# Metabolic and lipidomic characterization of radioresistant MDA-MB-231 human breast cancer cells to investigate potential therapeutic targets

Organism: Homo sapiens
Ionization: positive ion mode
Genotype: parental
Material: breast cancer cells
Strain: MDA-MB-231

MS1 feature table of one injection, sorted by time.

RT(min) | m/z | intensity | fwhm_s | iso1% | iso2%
0.65 | 719.8 | 2.2e4 | 3 | - | -
0.65 | 641.0 | 2.2e4 | 10 | - | -
0.65 | 797.9 | 1.8e4 | 4 | - | -
0.65 | 1008.3 | 1.8e4 | 4 | - | -
0.65 | 565.2 | 1.6e4 | 2 | - | -
0.65 | 783.6 | 1.6e4 | 12 | - | -
0.65 | 776.5 | 1.5e4 | 5 | - | -
0.65 | 613.0 | 2.0e4 | 7 | - | -
0.65 | 797.3 | 1.8e4 | 6 | - | -
0.65 | 686.5 | 1.5e4 | 4 | - | -
0.65 | 628.6 | 1.5e4 | 5 | - | -
0.65 | 624.7 | 1.5e4 | 0 | - | -
0.65 | 611.8 | 2.6e4 | 13 | - | -
0.65 | 576.1 | 1.8e4 | 5 | - | -
0.65 | 769.5 | 1.6e4 | 9 | - | -
0.66 | 832.5 | 2.1e4 | 4 | - | -
0.66 | 612.5 | 1.9e4 | 6 | - | -
0.66 | 810.4 | 1.7e4 | 4 | - | -
0.66 | 579.6 | 1.6e4 | 5 | - | -
0.66 | 791.9 | 1.6e4 | 1 | - | -
0.66 | 831.0 | 1.5e4 | 2 | - | -
0.66 | 774.3 | 1.9e4 | 1 | - | -
0.66 | 532.5 | 1.8e4 | 1 | - | -
0.66 | 776.2 | 1.7e4 | 8 | - | -
0.66 | 792.4 | 1.7e4 | 7 | - | -
0.66 | 768.9 | 1.6e4 | 3 | - | -
0.66 | 809.8 | 1.5e4 | 2 | - | -
0.66 | 600.2 | 1.5e4 | 1 | - | -
0.66 | 718.5 | 2.6e4 | 1 | - | -
0.66 | 607.4 | 2.3e4 | 7 | - | -
0.66 | 639.3 | 2.1e4 | 2 | - | -
0.66 | 774.7 | 2.0e4 | 6 | - | -
0.66 | 834.4 | 2.0e4 | 4 | - | -
0.66 | 627.3 | 1.7e4 | 6 | - | -
0.66 | 707.7 | 1.6e4 | 1 | - | -
0.66 | 987.2 | 1.6e4 | 4 | - | -
0.66 | 1015.4 | 1.5e4 | 4 | - | -
0.66 | 827.9 | 1.5e4 | 1 | - | -
0.66 | 986.4 | 1.8e4 | 8 | 61 | -
0.66 | 693.2 | 1.8e4 | 1 | - | -
0.66 | 811.7 | 1.8e4 | 6 | - | -
0.66 | 826.2 | 1.7e4 | 10 | 80 | -
0.66 | 623.1 | 1.7e4 | 8 | - | -
0.66 | 1039.1 | 1.5e4 | 4 | - | -
0.66 | 834.1 | 2.4e4 | 8 | - | -
0.66 | 576.7 | 2.3e4 | 2 | - | -
0.66 | 1008.7 | 2.3e4 | 8 | - | -
0.66 | 1169.5 | 1.9e4 | 7 | 67 | -
0.66 | 835.6 | 1.8e4 | 2 | - | -
0.66 | 744.5 | 1.7e4 | 3 | - | -
0.66 | 585.5 | 1.7e4 | 1 | - | -
0.66 | 840.5 | 1.6e4 | 1 | - | -
0.66 | 647.1 | 1.5e4 | 2 | - | -
0.66 | 752.5 | 1.4e4 | 3 | - | -
0.67 | 799.4 | 1.9e4 | 3 | - | -
0.67 | 806.4 | 1.8e4 | 6 | - | -
0.67 | 1028.1 | 1.8e4 | 1 | 66 | -
0.67 | 629.1 | 1.6e4 | 4 | - | -
0.67 | 1064.5 | 1.6e4 | 1 | - | -
0.67 | 633.1 | 1.5e4 | 5 | - | -
0.67 | 1054.8 | 1.5e4 | 6 | - | -
0.67 | 608.5 | 2.7e4 | 4 | - | -
0.67 | 508.6 | 2.3e4 | 8 | - | -
0.67 | 687.3 | 1.9e4 | 3 | - | -
0.67 | 1035.9 | 1.8e4 | 3 | - | -
0.67 | 596.2 | 1.7e4 | 3 | - | -
0.67 | 648.5 | 1.7e4 | 2 | - | -
0.67 | 985.9 | 1.6e4 | 1 | - | -
0.67 | 592.9 | 2.8e4 | 3 | - | -
0.67 | 782.7 | 2.7e4 | 2 | 58 | -
0.67 | 799.8 | 2.4e4 | 5 | - | -
0.67 | 1033.5 | 1.8e4 | 6 | - | -
0.67 | 641.5 | 1.7e4 | 7 | - | -
0.67 | 816.7 | 2.8e4 | 3 | - | -
0.67 | 820.5 | 2.6e4 | 4 | - | -
0.67 | 895.6 | 2.5e4 | 4 | - | -
0.67 | 780.4 | 1.8e4 | 3 | 52 | -
0.67 | 809.3 | 1.7e4 | 6 | - | -
0.67 | 641.1 | 1.7e4 | 8 | - | -
0.67 | 835.7 | 1.5e4 | 3 | - | -
0.67 | 1056.5 | 1.5e4 | 4 | - | -
0.67 | 759.7 | 2.8e4 | 5 | - | -
0.67 | 595.5 | 2.6e4 | 5 | - | -
0.67 | 718.5 | 2.5e4 | 2 | - | -
0.67 | 790.1 | 2.0e4 | 7 | - | -
0.67 | 721.5 | 2.0e4 | 5 | - | -
0.67 | 733.9 | 1.9e4 | 2 | - | -
0.67 | 564.8 | 1.7e4 | 1 | - | -
0.67 | 748.9 | 1.6e4 | 1 | - | -
0.67 | 680.0 | 1.6e4 | 4 | - | -
0.67 | 792.5 | 1.5e4 | 3 | - | -
0.67 | 590.5 | 1.5e4 | 5 | - | -
0.68 | 532.4 | 1.8e4 | 3 | - | -
0.68 | 822.7 | 1.7e4 | 5 | - | -
0.68 | 749.4 | 1.5e4 | 2 | - | -
0.68 | 773.7 | 1.5e4 | 6 | - | -
0.68 | 719.6 | 1.9e4 | 4 | - | -
0.68 | 796.4 | 1.6e4 | 1 | - | -
0.68 | 811.3 | 1.6e4 | 1 | - | -
0.68 | 1112.5 | 1.4e4 | 1 | - | -
